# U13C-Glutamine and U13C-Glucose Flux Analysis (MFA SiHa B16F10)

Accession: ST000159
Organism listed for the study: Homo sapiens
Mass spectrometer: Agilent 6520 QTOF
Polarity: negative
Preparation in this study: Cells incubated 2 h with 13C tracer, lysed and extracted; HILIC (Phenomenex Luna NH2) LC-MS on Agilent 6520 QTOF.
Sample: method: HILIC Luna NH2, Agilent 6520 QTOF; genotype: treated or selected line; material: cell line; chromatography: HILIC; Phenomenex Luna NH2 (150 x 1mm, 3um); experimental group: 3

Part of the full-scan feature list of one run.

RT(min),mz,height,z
1.16,171.138,1.2e3,-
1.17,286.912,1.3e3,-
1.19,211.077,2.8e3,-
1.19,291.097,1.5e3,-
1.19,120.037,1.4e3,-
1.24,312.986,1.6e3,-
1.27,409.240,1.4e3,-
1.27,260.919,1.3e3,-
1.29,293.891,1.6e3,-
1.29,234.923,1.4e3,-
1.31,290.060,1.3e3,-
1.31,227.201,1.2e3,-
1.32,176.982,1.2e3,-
1.42,257.924,1.7e3,-
1.44,465.163,1.8e3,-
1.49,259.921,1.5e3,-
1.49,260.919,1.1e3,-
1.52,332.269,1.4e3,-
1.54,261.056,1.6e3,-
1.54,448.988,1.1e3,-
1.56,599.232,1.6e3,-
1.57,370.869,1.4e3,-
1.57,330.993,1.4e3,-
1.57,286.102,1.2e3,-
1.57,379.908,1.1e3,-
1.59,443.130,1.4e3,-
1.59,235.180,1.2e3,-
1.61,272.103,1.6e3,-
1.62,233.047,2.2e3,-
1.62,330.917,1.7e3,1
1.62,442.135,1.1e3,-
1.66,176.928,1.2e3,-
1.69,392.289,2.6e3,1
1.72,370.866,1.3e3,-
1.76,297.029,1.5e3,-
1.76,409.241,1.3e3,-
1.81,194.906,3.4e3,-
1.81,261.058,1.5e3,-
1.86,345.089,2.8e3,-
1.87,291.102,1.9e3,-
